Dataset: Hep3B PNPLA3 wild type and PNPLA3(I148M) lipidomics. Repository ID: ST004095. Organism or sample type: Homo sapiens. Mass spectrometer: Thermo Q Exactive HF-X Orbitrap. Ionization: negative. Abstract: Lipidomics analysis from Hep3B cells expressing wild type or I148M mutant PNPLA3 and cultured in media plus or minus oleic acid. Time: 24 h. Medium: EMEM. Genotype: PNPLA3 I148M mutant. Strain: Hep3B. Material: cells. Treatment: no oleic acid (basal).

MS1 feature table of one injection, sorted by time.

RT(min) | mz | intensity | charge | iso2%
8.86 | 280.983 | 4.6e4 | - | -
8.87 | 859.588 | 3.8e5 | - | -
8.87 | 829.592 | 1.1e5 | 1 | -
8.87 | 1023.481 | 1.0e5 | - | -
8.87 | 754.504 | 7.5e4 | - | -
8.87 | 1641.050 | 5.4e4 | - | -
8.87 | 842.632 | 5.3e4 | - | -
8.87 | 227.092 | 5.1e4 | - | -
8.87 | 299.259 | 4.9e4 | - | -
8.87 | 226.966 | 4.8e4 | - | -
8.89 | 898.561 | 1.2e5 | - | -
8.89 | 819.962 | 5.8e4 | - | -
8.90 | 407.169 | 1.1e5 | - | -
8.90 | 757.503 | 6.5e4 | - | -
8.90 | 312.172 | 5.1e4 | - | -
8.92 | 860.590 | 3.0e5 | 1 | -
8.92 | 955.493 | 1.9e5 | 1 | -
8.92 | 904.601 | 1.6e5 | 1 | -
8.92 | 794.556 | 1.4e5 | - | -
8.92 | 1091.468 | 6.8e4 | - | -
8.92 | 486.997 | 6.6e4 | - | -
8.92 | 743.634 | 5.4e4 | - | -
8.92 | 694.431 | 5.4e4 | - | -
8.92 | 664.420 | 5.3e4 | - | -
8.92 | 826.532 | 4.7e4 | - | -
8.92 | 1024.483 | 4.6e4 | - | -
8.92 | 204.884 | 4.4e4 | - | -
8.92 | 212.881 | 4.2e4 | - | -
8.93 | 743.487 | 2.9e5 | 1 | -
8.93 | 749.603 | 2.8e5 | - | -
8.93 | 726.645 | 2.3e5 | - | -
8.93 | 473.282 | 1.5e5 | 1 | -
8.93 | 766.525 | 1.4e5 | 1 | -
8.93 | 681.616 | 1.3e5 | 1 | -
8.93 | 736.586 | 1.3e5 | - | -
8.93 | 895.549 | 1.1e5 | 1 | -
8.93 | 949.510 | 9.3e4 | - | -
8.93 | 819.094 | 6.1e4 | 3 | -
8.93 | 227.982 | 5.7e4 | - | -
8.93 | 744.596 | 5.4e4 | - | -
8.93 | 204.880 | 5.4e4 | - | -
8.93 | 265.148 | 5.1e4 | - | -
8.93 | 356.144 | 4.2e4 | - | -
8.95 | 888.509 | 2.7e5 | 1 | -
8.95 | 760.515 | 1.5e5 | - | -
8.95 | 791.613 | 7.3e4 | - | -
8.95 | 826.398 | 6.6e4 | - | -
8.95 | 812.726 | 5.4e4 | - | -
8.95 | 271.228 | 5.1e4 | - | -
8.95 | 849.495 | 4.7e4 | - | -
8.95 | 315.254 | 4.5e4 | - | -
8.95 | 242.176 | 4.3e4 | - | -
8.96 | 811.582 | 1.9e5 | 1 | -
8.96 | 841.628 | 1.3e5 | - | -
8.96 | 796.591 | 1.2e5 | 1 | -
8.96 | 1495.057 | 6.1e4 | - | -
8.96 | 243.160 | 5.6e4 | - | -
8.98 | 620.451 | 3.1e5 | 1 | -
8.98 | 857.518 | 2.1e5 | 1 | -
8.98 | 552.464 | 1.3e5 | 1 | -
8.98 | 1257.733 | 1.1e5 | 1 | -
8.98 | 843.504 | 8.8e4 | - | -
8.98 | 922.561 | 8.0e4 | - | -
8.98 | 233.930 | 5.5e4 | - | -
8.99 | 787.522 | 2.7e5 | 1 | 31
8.99 | 722.544 | 1.4e5 | - | -
8.99 | 710.477 | 1.4e5 | 1 | -
8.99 | 802.465 | 6.1e4 | - | -
8.99 | 761.517 | 6.0e4 | - | -
9.01 | 956.562 | 8.8e4 | 1 | -
9.02 | 218.878 | 4.3e4 | - | -
9.04 | 269.212 | 4.0e4 | - | -
9.05 | 1354.785 | 2.3e5 | 1 | 27
9.05 | 758.543 | 8.5e4 | - | -
9.05 | 712.537 | 4.2e4 | - | -
9.07 | 813.492 | 1.3e5 | 1 | -
9.07 | 731.470 | 4.7e4 | - | -
9.07 | 691.556 | 4.2e4 | - | -
9.07 | 756.519 | 4.1e4 | - | -
9.07 | 406.185 | 4.1e4 | - | -
9.08 | 881.478 | 5.2e4 | - | -
9.08 | 843.557 | 4.3e4 | - | -
9.08 | 212.965 | 4.0e4 | - | -
9.10 | 771.578 | 9.8e4 | - | -
9.12 | 313.238 | 5.3e4 | - | -
9.13 | 806.498 | 3.3e5 | 1 | -
9.13 | 730.467 | 9.3e4 | - | -
9.13 | 926.461 | 8.1e4 | 1 | -
9.13 | 297.244 | 4.7e4 | - | -
9.13 | 820.567 | 3.9e4 | - | -
9.15 | 920.444 | 6.5e4 | - | -
9.15 | 726.510 | 6.0e4 | - | -
9.16 | 701.584 | 3.1e5 | 1 | 11
9.16 | 791.489 | 2.2e5 | - | -
9.16 | 858.473 | 1.7e5 | 1 | -
9.16 | 722.423 | 1.2e5 | - | -
9.16 | 1399.996 | 1.0e5 | - | -
9.16 | 745.471 | 8.6e4 | - | -
9.16 | 712.469 | 4.6e4 | - | -
9.17 | 770.575 | 3.3e5 | - | -
